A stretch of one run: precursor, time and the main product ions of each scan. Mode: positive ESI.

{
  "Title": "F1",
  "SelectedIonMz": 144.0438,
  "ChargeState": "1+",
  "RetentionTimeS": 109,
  "masses": [58.0630, 59.0726, 67.0537, 77.0347, 79.0529, 84.0759, 89.0369, 91.0502, 104.9664, 105.0649, 108.9815, 116.0468, 117.0554, 119.0816, 130.0230, 130.0710, 144.0416],
  "heights": [995, 1545, 485, 316, 546, 743, 3669, 1466, 655, 589, 380, 10000, 1186, 515, 350, 361, 5928]
}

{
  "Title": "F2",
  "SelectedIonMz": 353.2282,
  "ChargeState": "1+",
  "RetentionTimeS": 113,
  "masses": [84.0794, 164.0686, 167.1043, 251.1300, 284.2247, 295.2254, 324.3206, 325.1420, 335.2071, 337.1983, 337.2188, 337.2432, 341.0121, 351.7198, 353.2283],
  "heights": [311, 195, 109, 344, 129, 237, 365, 257, 1227, 718, 443, 298, 946, 262, 10000]
}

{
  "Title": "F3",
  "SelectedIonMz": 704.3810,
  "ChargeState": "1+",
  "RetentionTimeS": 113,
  "masses": [311.1854, 353.2195, 369.1722, 375.2042, 391.8880, 491.2771, 545.2604, 573.2912, 573.3472, 591.2963, 660.3730, 704.3849],
  "heights": [108, 100, 168, 372, 141, 63, 117, 66, 160, 175, 114, 10000]
}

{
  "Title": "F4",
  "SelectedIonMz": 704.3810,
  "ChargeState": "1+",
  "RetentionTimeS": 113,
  "masses": [86.0967, 375.2130, 396.1767, 396.2488, 398.3303, 405.1937, 427.2119, 456.2119, 459.2443, 469.2280, 528.2811, 547.2800, 563.5151, 573.2759, 573.3048, 650.3444, 686.3575, 704.3839],
  "heights": [313, 328, 126, 155, 257, 108, 120, 118, 152, 199, 101, 158, 117, 179, 115, 105, 159, 10000]
}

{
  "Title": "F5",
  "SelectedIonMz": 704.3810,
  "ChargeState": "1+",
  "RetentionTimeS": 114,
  "masses": [105.0384, 355.2371, 390.2269, 401.2319, 419.2571, 442.2567, 492.2190, 555.3343, 573.3458, 593.3157, 636.3463, 644.3362, 658.4141, 660.3547, 664.1188, 686.3595, 702.3300, 704.3818],
  "heights": [74, 200, 417, 146, 538, 242, 107, 295, 160, 103, 148, 169, 290, 135, 136, 209, 146, 10000]
}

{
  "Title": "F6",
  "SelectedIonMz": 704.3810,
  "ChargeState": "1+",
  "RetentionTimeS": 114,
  "masses": [286.1935, 350.1318, 412.1741, 419.2421, 424.2306, 426.1950, 443.2689, 460.2598, 541.1155, 600.3346, 611.4221, 622.3470, 642.3353, 645.3679, 678.3257, 686.3798, 686.4131, 704.3795],
  "heights": [241, 203, 262, 316, 332, 165, 189, 330, 177, 333, 165, 203, 225, 239, 342, 168, 275, 10000]
}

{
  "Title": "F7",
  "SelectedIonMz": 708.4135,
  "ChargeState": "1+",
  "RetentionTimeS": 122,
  "masses": [253.1686, 271.9796, 462.1295, 482.2608, 528.2652, 551.3339, 595.3545, 703.0640],
  "heights": [4992, 5053, 4721, 4468, 7062, 7386, 10000, 5056]
}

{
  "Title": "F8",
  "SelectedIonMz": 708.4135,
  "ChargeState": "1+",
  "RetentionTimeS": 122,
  "masses": [340.2007, 350.2329, 450.2833, 452.2475, 482.2766, 496.2802, 497.2835, 549.3544, 594.3489, 595.3444, 596.3472, 597.3474, 644.4272, 646.3954, 664.3905, 674.4031, 690.4110, 691.4056],
  "heights": [1269, 684, 1094, 875, 661, 1767, 1729, 791, 1012, 10000, 2392, 1282, 849, 739, 1002, 749, 1231, 1388]
}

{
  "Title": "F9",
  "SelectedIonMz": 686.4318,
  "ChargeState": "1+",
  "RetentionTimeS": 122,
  "masses": [74.0770, 132.1221, 231.1909, 245.2011, 396.2693, 405.2551, 406.2567, 419.2742, 429.3083, 438.2817, 442.2719, 456.2917, 520.3290, 537.3466, 555.3507, 556.3597, 570.3932, 668.4321],
  "heights": [995, 678, 1167, 785, 630, 2493, 1088, 1278, 867, 1309, 1276, 1279, 695, 2265, 10000, 3946, 881, 1500]
}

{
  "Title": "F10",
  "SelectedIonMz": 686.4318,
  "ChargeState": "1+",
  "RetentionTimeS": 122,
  "masses": [60.0611, 157.1423, 159.1299, 226.1178, 256.1501, 282.2268, 405.2552, 406.2489, 420.2673, 424.2640, 425.2595, 438.2794, 442.2697, 456.2838, 527.3572, 537.3384, 538.3478, 555.3500],
  "heights": [2396, 2627, 2249, 2255, 3599, 6128, 7119, 2966, 3855, 3213, 2389, 5146, 6479, 7212, 3196, 10000, 7612, 7700]
}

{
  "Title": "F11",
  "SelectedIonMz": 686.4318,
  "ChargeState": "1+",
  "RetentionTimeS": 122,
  "masses": [55.0702, 60.0617, 72.1002, 74.0777, 86.1163, 102.0779, 147.0981, 159.1315, 173.1514, 226.1046, 231.1921, 245.2060, 254.2345, 268.2159, 282.2261, 319.2295, 333.2361, 334.2366],
  "heights": [2175, 8457, 10000, 3140, 3818, 2764, 2227, 2057, 3369, 1831, 1998, 1768, 2622, 2332, 7500, 1667, 2622, 2476]
}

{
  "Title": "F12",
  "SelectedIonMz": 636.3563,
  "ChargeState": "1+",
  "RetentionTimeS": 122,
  "masses": [60.0605, 72.1028, 74.0754, 86.1154, 98.0777, 123.1268, 224.1659, 238.2017, 307.2141, 360.2090, 376.2580, 404.2248, 423.2402, 424.2241, 501.2766, 523.2904, 524.2958, 636.3634],
  "heights": [4609, 2104, 2073, 3525, 1851, 1667, 1693, 2192, 2036, 1797, 2172, 3242, 1920, 2810, 1805, 10000, 3970, 6206]
}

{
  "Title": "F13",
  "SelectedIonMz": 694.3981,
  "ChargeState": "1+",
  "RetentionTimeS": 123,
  "masses": [406.2361, 453.1877, 566.2770, 632.3761, 678.4079, 694.4029],
  "heights": [51, 57, 72, 53, 129, 10000]
}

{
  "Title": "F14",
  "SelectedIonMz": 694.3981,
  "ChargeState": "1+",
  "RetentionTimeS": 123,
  "masses": [389.2251, 419.2505, 453.1919, 469.2292, 472.1076, 549.3423, 566.2736, 567.2767, 581.3138, 597.3480, 618.6772, 641.3562, 678.4128, 690.4468, 694.4022],
  "heights": [79, 75, 69, 70, 73, 72, 372, 85, 85, 55, 84, 86, 57, 54, 10000]
}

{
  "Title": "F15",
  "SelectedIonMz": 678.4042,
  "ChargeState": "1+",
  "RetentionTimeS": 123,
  "masses": [270.1411, 349.2109, 363.1868, 381.1483, 388.2087, 419.2662, 419.5074, 452.2294, 457.2695, 513.2996, 529.3287, 545.3340, 556.2242, 565.3198, 567.3179, 568.3403, 676.4199, 678.4037],
  "heights": [82, 109, 121, 194, 86, 162, 83, 331, 92, 117, 90, 141, 89, 394, 86, 118, 77, 10000]
}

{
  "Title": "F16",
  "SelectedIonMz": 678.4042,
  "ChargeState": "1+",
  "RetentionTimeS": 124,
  "masses": [86.0976, 336.1841, 366.2581, 372.2339, 423.2239, 439.1595, 452.2306, 453.2367, 501.3018, 519.3184, 547.2999, 548.3329, 549.3044, 565.3228, 566.3211, 660.3875, 661.4078, 678.4005],
  "heights": [1301, 997, 831, 814, 870, 845, 4277, 861, 1143, 1360, 1094, 1108, 829, 9258, 4736, 1235, 1067, 10000]
}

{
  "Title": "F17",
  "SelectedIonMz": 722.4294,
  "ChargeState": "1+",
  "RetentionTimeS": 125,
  "masses": [609.3359, 704.4083, 722.4326],
  "heights": [58, 62, 10000]
}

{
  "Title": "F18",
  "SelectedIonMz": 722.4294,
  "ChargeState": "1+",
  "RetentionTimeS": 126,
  "masses": [419.2487, 450.2567, 452.2467, 496.2721, 609.3383, 679.4015, 686.4031, 692.7592, 707.9563, 717.9296, 722.4347],
  "heights": [124, 164, 80, 81, 133, 78, 88, 146, 110, 56, 10000]
}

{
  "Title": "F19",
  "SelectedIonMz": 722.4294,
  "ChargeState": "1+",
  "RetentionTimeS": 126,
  "masses": [280.1024, 379.2214, 441.2293, 450.2488, 465.2454, 496.2571, 497.2635, 510.2750, 547.2958, 563.3368, 591.3290, 609.3444, 610.3524, 678.4116, 704.4126, 705.4138, 707.4160, 722.4304],
  "heights": [323, 349, 533, 380, 343, 1954, 692, 373, 371, 420, 800, 3298, 3428, 347, 775, 575, 465, 10000]
}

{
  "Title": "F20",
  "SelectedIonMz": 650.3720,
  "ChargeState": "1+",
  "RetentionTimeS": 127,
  "masses": [72.0843, 321.1757, 413.2036, 424.2072, 434.2216, 438.2150, 452.2407, 491.2789, 505.2955, 533.2894, 533.3087, 537.2900, 538.2893, 551.3041, 552.3047, 553.3044, 588.3404, 650.3790],
  "heights": [505, 597, 457, 447, 440, 1137, 1653, 447, 462, 592, 478, 2673, 1010, 5479, 2235, 828, 547, 10000]
}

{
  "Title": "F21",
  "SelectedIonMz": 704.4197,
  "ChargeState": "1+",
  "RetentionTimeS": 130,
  "masses": [420.2422, 478.2359, 503.2965, 573.3124, 642.4055, 676.3831, 700.4326, 701.2840, 704.4173],
  "heights": [240, 102, 182, 208, 104, 207, 50, 92, 10000]
}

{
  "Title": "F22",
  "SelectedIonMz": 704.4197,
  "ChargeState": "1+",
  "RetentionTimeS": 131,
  "masses": [87.0976, 114.0882, 271.1472, 405.2305, 433.2561, 442.0555, 442.2796, 481.3028, 522.3315, 543.3306, 555.3568, 591.3246, 649.4538, 652.3123, 660.3728, 690.4026, 700.3229, 704.4168],
  "heights": [369, 221, 378, 201, 128, 140, 176, 483, 149, 220, 176, 315, 207, 352, 216, 211, 170, 10000]
}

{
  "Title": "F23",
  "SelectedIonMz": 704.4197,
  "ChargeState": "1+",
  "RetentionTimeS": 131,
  "masses": [86.0941, 129.0627, 253.0829, 354.1913, 404.1881, 478.2501, 492.2708, 545.3217, 552.2675, 573.3453, 591.3326, 592.3321, 593.3443, 594.3475, 595.3298, 689.4279, 690.4013, 704.4124],
  "heights": [2032, 1049, 1082, 1174, 1097, 2084, 1974, 1017, 4941, 1571, 5151, 1863, 3389, 1921, 2942, 1086, 1287, 10000]
}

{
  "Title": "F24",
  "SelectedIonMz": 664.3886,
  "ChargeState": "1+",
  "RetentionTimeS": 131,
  "masses": [551.2957, 664.3925],
  "heights": [96, 10000]
}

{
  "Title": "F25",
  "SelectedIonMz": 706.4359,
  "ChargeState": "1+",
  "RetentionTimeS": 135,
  "masses": [219.7748, 391.2761, 480.2808, 577.3618, 577.7776, 706.4364],
  "heights": [51, 117, 190, 185, 64, 10000]
}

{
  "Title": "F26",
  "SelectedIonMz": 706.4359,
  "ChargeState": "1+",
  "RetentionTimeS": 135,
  "masses": [317.2267, 379.1752, 434.2529, 480.2610, 494.2599, 501.3386, 563.3569, 574.3328, 593.3566, 594.3517, 595.7430, 660.3397, 688.4176, 688.8067, 690.3959, 706.4390],
  "heights": [401, 187, 94, 250, 103, 83, 159, 193, 181, 428, 229, 57, 154, 98, 137, 10000]
}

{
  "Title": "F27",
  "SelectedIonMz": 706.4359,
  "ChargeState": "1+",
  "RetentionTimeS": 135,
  "masses": [207.1140, 365.1753, 462.2440, 480.2696, 481.2525, 481.2796, 496.2974, 547.3370, 574.3604, 575.3496, 593.3563, 594.3715, 595.3627, 596.3520, 596.3741, 677.4559, 690.4621, 706.4317],
  "heights": [1041, 711, 1613, 3555, 797, 714, 824, 1359, 872, 716, 5122, 1895, 1465, 1077, 710, 729, 760, 10000]
}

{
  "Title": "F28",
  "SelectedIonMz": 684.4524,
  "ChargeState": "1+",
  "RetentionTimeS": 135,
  "masses": [201.1291, 245.1815, 332.2170, 333.2194, 354.2426, 419.2489, 422.2657, 440.2660, 454.2798, 467.8753, 535.3458, 537.3465, 537.3734, 553.3553, 555.3677, 666.4346, 667.4370, 684.4488],
  "heights": [3071, 3171, 5220, 3093, 1874, 6753, 3533, 2593, 1575, 1605, 3113, 2007, 1864, 9497, 4790, 2040, 3647, 10000]
}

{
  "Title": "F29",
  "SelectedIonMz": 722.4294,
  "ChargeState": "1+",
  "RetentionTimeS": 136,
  "masses": [123.0404, 340.1063, 409.1561, 409.1877, 450.2580, 453.1903, 454.1973, 466.2665, 521.2664, 566.2773, 567.2749, 567.3107, 568.2860, 591.3431, 609.3479, 610.3358, 613.3208, 722.4282],
  "heights": [1227, 1433, 775, 811, 691, 2159, 1205, 955, 704, 4504, 1265, 881, 790, 720, 2883, 709, 865, 10000]
}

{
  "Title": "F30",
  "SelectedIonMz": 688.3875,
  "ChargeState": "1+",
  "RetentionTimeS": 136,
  "masses": [476.2379, 575.3069, 576.2983, 688.3913],
  "heights": [56, 145, 59, 10000]
}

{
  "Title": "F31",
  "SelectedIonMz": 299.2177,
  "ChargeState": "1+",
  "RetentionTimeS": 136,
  "masses": [57.0681, 85.0981, 86.0600, 100.0770, 104.0681, 118.0871, 282.2782, 283.2813],
  "heights": [405, 340, 334, 1052, 487, 348, 10000, 2542]
}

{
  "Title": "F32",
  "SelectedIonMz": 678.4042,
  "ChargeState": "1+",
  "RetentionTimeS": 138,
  "masses": [678.4083, 678.6404],
  "heights": [10000, 76]
}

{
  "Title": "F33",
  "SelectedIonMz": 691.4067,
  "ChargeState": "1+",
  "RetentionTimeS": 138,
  "masses": [110.0189, 340.1776, 432.2450, 461.2397, 478.2494, 479.2526, 480.2566, 532.3163, 560.3060, 561.3156, 577.3253, 578.3259, 579.3270, 592.3401, 629.3702, 647.3829, 673.4026, 691.4093],
  "heights": [149, 283, 216, 276, 474, 1403, 343, 311, 348, 149, 776, 3481, 936, 284, 414, 303, 402, 10000]
}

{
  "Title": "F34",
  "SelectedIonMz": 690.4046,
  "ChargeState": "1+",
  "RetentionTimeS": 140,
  "masses": [690.4064, 690.7138],
  "heights": [10000, 66]
}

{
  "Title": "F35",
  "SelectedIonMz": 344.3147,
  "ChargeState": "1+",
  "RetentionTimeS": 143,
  "masses": [87.0454, 344.3154],
  "heights": [2260, 10000]
}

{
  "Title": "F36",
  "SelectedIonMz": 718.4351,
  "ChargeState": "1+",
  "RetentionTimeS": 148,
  "masses": [605.3517, 718.4396],
  "heights": [78, 10000]
}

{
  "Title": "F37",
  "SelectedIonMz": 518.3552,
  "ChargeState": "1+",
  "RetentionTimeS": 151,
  "masses": [86.1203, 112.0550, 154.1052, 156.1062, 181.1812, 225.1380, 252.2001, 288.2514, 315.2699, 334.2568, 335.2528, 348.2607, 401.3333, 402.3334, 403.3391, 429.3345, 447.3379, 448.3413],
  "heights": [468, 605, 2028, 469, 562, 528, 411, 677, 826, 7100, 1530, 462, 6855, 2021, 844, 465, 10000, 2622]
}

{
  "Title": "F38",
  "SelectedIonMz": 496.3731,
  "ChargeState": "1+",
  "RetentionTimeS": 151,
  "masses": [55.0705, 86.1143, 158.1358, 181.1852, 203.1599, 225.2150, 253.2214, 254.2181, 266.2671, 267.2725, 271.2205, 294.2639, 312.2745, 313.2772, 355.3163, 383.3015, 468.3970, 469.4012],
  "heights": [910, 10000, 2151, 883, 4551, 2385, 1515, 1519, 4424, 1648, 3225, 3694, 2769, 1719, 3342, 2251, 6943, 3623]
}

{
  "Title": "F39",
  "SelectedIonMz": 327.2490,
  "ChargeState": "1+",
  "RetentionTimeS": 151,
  "masses": [62.0761, 88.0928, 137.1691, 143.1268, 239.2047, 268.3245, 284.3342, 300.2236, 312.3443, 325.2255],
  "heights": [7249, 5967, 4256, 3737, 8612, 10000, 2938, 2775, 2258, 3241]
}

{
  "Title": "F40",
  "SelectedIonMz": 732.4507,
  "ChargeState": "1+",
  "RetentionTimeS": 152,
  "masses": [506.2998, 619.3806, 620.3842],
  "heights": [4960, 10000, 3841]
}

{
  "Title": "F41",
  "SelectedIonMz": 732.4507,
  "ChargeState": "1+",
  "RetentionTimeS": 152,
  "masses": [354.1441, 354.1781, 354.2198, 401.2551, 441.2503, 488.2903, 506.2999, 507.3014, 557.3403, 573.3762, 601.3744, 602.3733, 619.3838, 620.3845, 621.3832, 670.4214, 688.4277, 714.4496],
  "heights": [593, 375, 710, 335, 743, 1180, 3699, 1129, 364, 574, 496, 357, 10000, 4151, 973, 720, 748, 792]
}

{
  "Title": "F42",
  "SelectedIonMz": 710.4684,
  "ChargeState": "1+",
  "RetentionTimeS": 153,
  "masses": [86.0977, 288.1546, 332.2165, 379.2581, 419.2499, 420.2521, 430.2775, 440.2861, 448.2747, 466.2842, 484.2695, 561.3611, 579.3764, 580.3885, 597.3865, 692.4528, 693.4542, 710.4697],
  "heights": [482, 305, 840, 748, 3074, 956, 315, 264, 259, 450, 270, 410, 1752, 507, 643, 2120, 1305, 10000]
}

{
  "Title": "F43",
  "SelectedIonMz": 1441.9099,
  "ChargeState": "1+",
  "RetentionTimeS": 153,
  "masses": [732.4511, 732.8889, 733.4502, 734.4508, 744.4670, 1441.9005],
  "heights": [10000, 407, 4460, 1401, 450, 5356]
}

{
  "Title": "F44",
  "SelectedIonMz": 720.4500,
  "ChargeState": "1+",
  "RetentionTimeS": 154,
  "masses": [237.0278, 508.3025, 561.3585, 654.4011, 702.4225, 720.4565],
  "heights": [52, 63, 54, 101, 66, 10000]
}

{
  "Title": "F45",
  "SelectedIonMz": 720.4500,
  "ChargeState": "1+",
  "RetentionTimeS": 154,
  "masses": [165.0629, 324.1526, 334.2272, 421.2740, 434.2723, 508.2979, 566.5763, 607.3670, 720.4573],
  "heights": [58, 77, 60, 59, 55, 65, 53, 253, 10000]
}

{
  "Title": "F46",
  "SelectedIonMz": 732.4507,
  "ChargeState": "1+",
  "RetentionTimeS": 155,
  "masses": [251.8438, 619.3562, 714.4149, 715.4258, 729.7178, 732.4551],
  "heights": [254, 281, 80, 67, 71, 10000]
}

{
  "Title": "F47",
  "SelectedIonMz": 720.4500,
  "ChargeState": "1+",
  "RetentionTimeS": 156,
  "masses": [329.7617, 453.1957, 481.3123, 608.3539, 716.7327, 716.8002, 720.4562],
  "heights": [103, 126, 118, 67, 90, 56, 10000]
}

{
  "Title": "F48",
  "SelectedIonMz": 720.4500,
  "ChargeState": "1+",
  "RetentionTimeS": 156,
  "masses": [257.1454, 298.1089, 424.2241, 478.2818, 535.4462, 590.3495, 607.3536, 658.4126, 676.4508, 676.8532, 702.4269, 705.6791, 716.7924, 720.4536],
  "heights": [89, 231, 99, 185, 74, 198, 148, 71, 94, 59, 82, 102, 121, 10000]
}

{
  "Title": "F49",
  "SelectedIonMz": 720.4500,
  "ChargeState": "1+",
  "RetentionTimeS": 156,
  "masses": [128.0268, 340.1753, 355.1951, 377.2314, 427.2150, 462.2966, 508.2986, 509.2892, 510.0020, 577.3540, 589.3469, 606.3674, 607.3665, 608.3771, 611.3560, 676.4177, 702.4302, 720.4572],
  "heights": [491, 751, 483, 355, 780, 551, 2205, 374, 355, 386, 370, 401, 3811, 2137, 462, 357, 1270, 10000]
}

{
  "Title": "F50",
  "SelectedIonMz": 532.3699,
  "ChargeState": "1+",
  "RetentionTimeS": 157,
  "masses": [112.0334, 140.0647, 154.0829, 230.1910, 253.1032, 329.0844, 344.2579, 348.2529, 358.2615, 362.2663, 363.2772, 415.3246, 416.3269, 460.3458, 461.3267, 462.3315, 462.3556, 532.3738],
  "heights": [870, 2119, 1630, 853, 764, 1215, 764, 1520, 756, 2500, 1913, 7104, 3435, 851, 10000, 4612, 1730, 5093]
}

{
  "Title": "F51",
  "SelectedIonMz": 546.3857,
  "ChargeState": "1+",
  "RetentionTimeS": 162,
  "masses": [60.0513, 71.0841, 99.0847, 119.0843, 121.0658, 148.0033, 154.0784, 199.0268, 250.1399, 308.2833, 361.0413, 362.2613, 362.2838, 364.2744, 421.0805, 429.3415, 430.3478, 475.3718],
  "heights": [10000, 3531, 2305, 3637, 2492, 4088, 5832, 2080, 2822, 2457, 2022, 5352, 2973, 1935, 1748, 5816, 3711, 6365]
}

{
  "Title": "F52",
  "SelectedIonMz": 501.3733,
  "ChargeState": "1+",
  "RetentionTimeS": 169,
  "masses": [132.1031, 154.0877, 195.1046, 222.1541, 223.0889, 223.1506, 225.1125, 252.1658, 347.1835, 349.2672, 367.3106, 384.2682, 434.3618, 465.3341, 501.3736],
  "heights": [257, 1311, 756, 746, 320, 274, 571, 359, 269, 632, 374, 424, 786, 293, 10000]
}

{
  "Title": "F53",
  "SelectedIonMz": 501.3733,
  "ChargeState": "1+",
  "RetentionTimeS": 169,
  "masses": [70.0680, 81.0725, 121.1024, 152.1066, 167.0724, 305.2039, 319.1787, 334.2272, 357.1890, 370.9761, 386.2802, 411.2693, 431.2820, 485.3560, 501.3730],
  "heights": [4182, 1627, 1777, 1039, 2333, 1276, 3713, 1815, 416, 1160, 2135, 611, 3616, 1346, 10000]
}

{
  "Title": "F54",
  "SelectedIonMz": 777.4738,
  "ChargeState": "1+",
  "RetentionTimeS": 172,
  "masses": [317.1615, 327.9919, 554.6411, 639.3348, 709.4590, 747.0036, 759.4556, 777.4777],
  "heights": [131, 79, 109, 84, 115, 130, 214, 10000]
}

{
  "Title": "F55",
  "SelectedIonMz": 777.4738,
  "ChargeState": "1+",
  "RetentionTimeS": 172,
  "masses": [198.9708, 199.0422, 238.0242, 251.1251, 377.1660, 502.1663, 518.3102, 642.4808, 684.4410, 712.4104, 716.4662, 727.4687, 731.4866, 742.6534, 759.4638, 760.4696, 761.4575, 777.4792],
  "heights": [219, 147, 288, 126, 284, 124, 76, 140, 148, 128, 359, 233, 273, 93, 129, 572, 182, 10000]
}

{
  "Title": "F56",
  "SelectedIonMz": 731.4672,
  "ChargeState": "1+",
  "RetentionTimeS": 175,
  "masses": [55.0545, 176.0597, 195.0036, 220.1706, 221.1164, 295.2397, 296.2875, 319.0378, 374.9578, 439.2035, 512.2768, 590.3544, 619.3800, 652.4364, 713.4451, 713.4784, 715.4564, 731.4704],
  "heights": [782, 1013, 1096, 396, 390, 402, 1012, 494, 400, 804, 796, 453, 491, 589, 873, 714, 401, 10000]
}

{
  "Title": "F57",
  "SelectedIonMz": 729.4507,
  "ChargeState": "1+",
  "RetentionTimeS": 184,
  "masses": [663.4607, 729.4488],
  "heights": [582, 10000]
}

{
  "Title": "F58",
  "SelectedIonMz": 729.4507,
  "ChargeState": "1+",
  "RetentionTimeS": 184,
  "masses": [87.0453, 194.9988, 299.0956, 321.9552, 375.2391, 419.2311, 504.3379, 512.1878, 570.3615, 655.4328, 721.1195, 726.3542, 729.4470],
  "heights": [1438, 2120, 513, 802, 1862, 291, 801, 382, 939, 925, 840, 308, 10000]
}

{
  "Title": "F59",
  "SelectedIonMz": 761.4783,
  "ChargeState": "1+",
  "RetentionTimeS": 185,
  "masses": [761.4860],
  "heights": [10000]
}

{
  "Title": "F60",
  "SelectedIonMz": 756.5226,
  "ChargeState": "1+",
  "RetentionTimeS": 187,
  "masses": [119.0843, 177.1232, 207.1437, 213.1608, 349.2379, 407.2762, 447.3073, 461.3163, 463.3113, 653.4321, 671.4481, 672.4479, 673.4674, 689.4573, 690.4120, 690.4701, 707.4431, 756.5261],
  "heights": [831, 778, 684, 1006, 1050, 676, 821, 1149, 715, 1713, 1672, 786, 914, 2922, 851, 2788, 681, 10000]
}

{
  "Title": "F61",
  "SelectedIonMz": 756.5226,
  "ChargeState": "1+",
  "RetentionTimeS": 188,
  "masses": [141.0956, 265.1912, 341.2038, 383.3066, 419.2713, 462.3560, 596.3259, 655.4442, 671.4649, 672.3831, 672.4393, 689.4516, 690.4662, 693.5342, 707.4652, 722.4777, 748.0253, 756.5255],
  "heights": [337, 291, 163, 134, 161, 185, 153, 224, 289, 154, 199, 1035, 679, 157, 133, 160, 127, 10000]
}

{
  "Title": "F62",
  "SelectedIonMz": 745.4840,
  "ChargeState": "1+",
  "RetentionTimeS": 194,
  "masses": [418.2748, 427.8303, 497.4813, 560.3063, 671.4348, 730.4634, 745.4814],
  "heights": [129, 165, 244, 66, 165, 233, 10000]
}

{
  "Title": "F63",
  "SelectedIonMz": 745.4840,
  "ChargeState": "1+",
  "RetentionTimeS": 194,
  "masses": [73.0449, 153.0896, 208.1485, 311.1434, 413.3484, 418.7502, 485.3033, 592.4462, 685.4506, 689.5702, 693.9653, 703.4750, 704.4951, 729.4553, 730.4690, 731.4575, 742.6301, 745.4816],
  "heights": [586, 409, 192, 318, 663, 188, 435, 257, 351, 345, 256, 279, 584, 889, 290, 224, 210, 10000]
}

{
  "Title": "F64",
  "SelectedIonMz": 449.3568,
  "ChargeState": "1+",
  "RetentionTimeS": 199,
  "masses": [151.0902, 195.0903, 195.1372, 256.1394, 345.0032, 349.3467, 422.4095, 432.4105, 436.3614, 449.3593],
  "heights": [574, 1230, 551, 1164, 156, 842, 424, 556, 776, 10000]
}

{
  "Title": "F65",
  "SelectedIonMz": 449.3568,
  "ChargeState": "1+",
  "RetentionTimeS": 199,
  "masses": [57.0316, 57.0478, 57.0705, 60.0425, 67.0530, 109.1009, 141.0602, 195.0913, 196.0919, 258.0826, 340.0083, 396.1528],
  "heights": [6406, 803, 3977, 1077, 5635, 1876, 2568, 10000, 3564, 2539, 1087, 2404]
}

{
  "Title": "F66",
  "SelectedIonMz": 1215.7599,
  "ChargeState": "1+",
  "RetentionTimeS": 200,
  "masses": [59.0491, 87.0414, 175.8633, 221.0784, 230.7350, 248.2079, 284.7072, 766.1277, 770.8947, 937.5464, 1012.4191, 1170.3137, 1209.5724, 1215.7606],
  "heights": [1200, 497, 233, 219, 559, 171, 597, 481, 269, 196, 234, 500, 278, 10000]
}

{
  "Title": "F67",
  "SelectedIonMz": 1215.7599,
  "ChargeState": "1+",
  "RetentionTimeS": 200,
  "masses": [81.0323, 233.1785, 371.1115, 516.1246, 587.5303, 620.0428, 898.3882, 933.7071, 1091.3479, 1166.8324, 1170.9738, 1202.9291, 1215.7667],
  "heights": [485, 157, 780, 313, 606, 100, 247, 183, 210, 353, 815, 411, 10000]
}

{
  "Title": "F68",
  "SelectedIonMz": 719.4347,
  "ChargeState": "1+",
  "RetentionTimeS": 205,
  "masses": [153.0965, 175.1318, 177.0865, 229.1525, 300.2800, 320.3132, 441.2098, 465.2552, 466.2857, 497.2755, 498.2841, 499.2802, 562.8920, 677.4293, 677.4757, 702.4138, 703.7006, 719.4396],
  "heights": [109, 170, 92, 92, 98, 90, 196, 111, 93, 1562, 341, 82, 212, 185, 325, 105, 77, 10000]
}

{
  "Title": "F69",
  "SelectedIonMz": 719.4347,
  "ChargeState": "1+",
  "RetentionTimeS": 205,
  "masses": [109.0967, 441.2144, 442.2265, 465.3504, 497.2790, 498.2846, 499.2831, 500.2804, 579.4673, 719.4400],
  "heights": [314, 1704, 637, 366, 10000, 3489, 1647, 407, 318, 1030]
}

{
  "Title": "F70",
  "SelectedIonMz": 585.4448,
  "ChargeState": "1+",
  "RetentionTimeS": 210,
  "masses": [282.2832, 293.9852, 332.2386, 333.1756, 393.3151, 420.3141, 461.4113, 462.3177, 465.3188, 511.4528, 514.2927, 585.4465],
  "heights": [173, 133, 133, 103, 231, 144, 98, 212, 104, 60, 135, 10000]
}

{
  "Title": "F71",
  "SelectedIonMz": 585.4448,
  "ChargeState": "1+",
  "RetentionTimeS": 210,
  "masses": [138.0542, 177.0472, 177.8367, 183.0984, 219.1293, 254.2467, 294.2370, 307.1790, 319.0848, 431.2886, 445.1789, 462.3919, 485.3485, 486.3469, 511.3629, 531.3567, 585.4474],
  "heights": [448, 540, 69, 280, 151, 138, 635, 123, 155, 114, 354, 108, 138, 139, 135, 270, 10000]
}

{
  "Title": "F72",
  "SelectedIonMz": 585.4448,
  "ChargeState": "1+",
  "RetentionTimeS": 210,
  "masses": [69.0694, 115.0732, 131.0352, 139.0737, 165.0898, 181.1208, 218.2062, 234.1536, 260.1935, 277.1349, 320.2307, 321.2329, 340.3621, 417.3319, 432.3482, 513.4178, 543.3396, 585.4511],
  "heights": [1794, 1792, 1267, 1694, 1816, 705, 736, 1168, 878, 956, 1173, 1438, 783, 717, 912, 825, 976, 10000]
}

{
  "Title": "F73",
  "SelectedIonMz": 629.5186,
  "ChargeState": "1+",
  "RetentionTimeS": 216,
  "masses": [197.1218, 203.1286, 203.1751, 272.2078, 316.2200, 329.3091, 368.2480, 373.2864, 374.2818, 379.3026, 425.7919, 426.9705, 457.9423, 491.8492, 585.5541, 625.1049, 627.3009, 629.5240],
  "heights": [73, 190, 71, 51, 111, 161, 170, 139, 65, 69, 82, 94, 59, 89, 58, 83, 51, 10000]
}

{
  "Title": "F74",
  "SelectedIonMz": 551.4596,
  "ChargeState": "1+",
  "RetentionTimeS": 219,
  "masses": [83.0906, 164.0882, 205.1504, 269.2437, 279.1545, 296.3298, 308.2222, 415.2736, 425.1427, 452.8360, 545.3566, 549.9590, 551.4634],
  "heights": [1695, 1885, 766, 2319, 3035, 811, 3189, 2469, 2460, 1273, 664, 215, 10000]
}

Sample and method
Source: Antarctic bacteria
Acquired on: Agilent QTOF
Sample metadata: medium: M1; treatment: sodium nitroprusside (SNP)
Study: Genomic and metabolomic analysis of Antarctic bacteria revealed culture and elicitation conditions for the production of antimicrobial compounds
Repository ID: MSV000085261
